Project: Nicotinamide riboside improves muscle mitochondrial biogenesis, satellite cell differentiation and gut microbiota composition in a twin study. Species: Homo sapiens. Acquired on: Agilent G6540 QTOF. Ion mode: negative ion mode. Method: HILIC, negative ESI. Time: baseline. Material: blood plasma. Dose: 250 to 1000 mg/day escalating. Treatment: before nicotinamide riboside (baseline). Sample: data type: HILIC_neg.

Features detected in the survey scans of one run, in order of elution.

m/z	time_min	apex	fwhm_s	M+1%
523.001	3.43	1.0e3	5	-
394.987	3.43	9.8e2	24	-
558.488	3.43	9.7e2	20	-
589.002	3.43	9.7e2	6	-
655.002	3.43	9.5e2	19	-
320.995	3.43	9.4e2	20	-
695.006	3.43	8.8e2	9	-
630.421	3.43	8.7e2	10	-
666.998	3.43	8.3e2	17	-
687.011	3.43	8.1e2	6	-
572.998	3.44	1.3e3	21	-
556.491	3.44	1.2e3	14	76
500.992	3.44	1.1e3	8	-
238.996	3.44	1.1e3	6	-
286.993	3.44	1.1e3	7	-
602.996	3.44	1.0e3	9	-
595.001	3.44	1.0e3	10	-
579.006	3.44	9.2e2	10	-
787.000	3.44	9.0e2	24	-
746.997	3.44	8.8e2	6	-
252.994	3.44	8.7e2	7	-
793.003	3.44	8.3e2	9	-
314.993	3.45	1.2e3	9	-
518.992	3.45	1.2e3	13	-
318.992	3.45	1.1e3	7	-
398.998	3.45	1.1e3	20	-
704.998	3.45	1.1e3	4	-
725.000	3.45	1.1e3	26	-
584.992	3.45	1.0e3	5	-
719.004	3.45	9.4e2	17	-
336.996	3.45	9.4e2	7	-
392.993	3.45	8.7e2	7	-
675.000	3.45	8.6e2	37	-
620.993	3.45	8.6e2	8	-
783.007	3.45	8.3e2	7	-
743.002	3.45	8.3e2	26	-
871.011	3.45	8.2e2	7	-
466.996	3.46	1.2e3	22	-
763.004	3.46	1.0e3	13	-
388.998	3.46	9.9e2	9	-
330.993	3.46	9.4e2	13	-
761.011	3.46	9.0e2	5	-
330.700	3.46	9.0e2	13	-
672.997	3.46	8.9e2	2	-
254.990	3.46	8.5e2	18	-
823.010	3.46	8.5e2	10	-
509.002	3.46	8.3e2	9	-
532.994	3.46	8.2e2	5	-
452.992	3.46	8.2e2	9	-
683.005	3.46	8.1e2	12	-
356.997	3.47	1.3e3	5	-
352.990	3.47	1.2e3	13	-
402.993	3.47	1.2e3	12	-
250.993	3.47	1.1e3	10	-
711.011	3.47	1.0e3	9	-
442.996	3.47	1.0e3	7	-
424.992	3.47	9.8e2	4	-
659.001	3.47	9.3e2	7	-
750.997	3.47	9.3e2	12	-
709.005	3.47	8.6e2	7	-
827.006	3.47	8.6e2	13	-
502.996	3.48	1.2e3	11	-
599.001	3.48	1.1e3	13	-
587.001	3.48	1.0e3	16	-
230.989	3.48	9.4e2	45	-
548.995	3.48	8.6e2	6	-
404.992	3.48	8.5e2	11	-
410.991	3.48	8.4e2	4	-
560.999	3.49	1.2e3	35	-
712.995	3.49	1.2e3	4	-
336.991	3.49	1.1e3	6	-
611.000	3.49	1.1e3	13	-
772.996	3.49	1.0e3	17	-
641.008	3.49	8.7e2	11	-
901.005	3.49	8.6e2	4	-
266.990	3.49	8.4e2	7	-
543.000	3.49	8.3e2	20	-
296.997	3.50	1.3e3	28	-
368.995	3.50	1.3e3	17	-
540.994	3.50	1.2e3	54	-
518.998	3.50	1.2e3	18	-
478.996	3.50	1.2e3	11	-
328.987	3.50	9.5e2	5	-
630.999	3.50	8.9e2	9	-
714.995	3.50	8.7e2	9	-
344.986	3.50	8.6e2	4	-
338.994	3.51	1.3e3	10	-
452.998	3.51	1.1e3	33	-
632.996	3.51	1.0e3	5	-
368.987	3.51	9.7e2	6	-
697.006	3.51	9.6e2	17	-
663.003	3.52	1.2e3	23	-
506.995	3.52	1.1e3	21	-
647.003	3.52	1.1e3	16	-
372.995	3.53	1.2e3	14	-
480.999	3.53	1.2e3	20	-
464.999	3.53	1.1e3	23	-
488.997	3.53	1.1e3	20	-
252.990	3.53	8.5e2	7	-
354.985	3.54	1.2e3	8	-
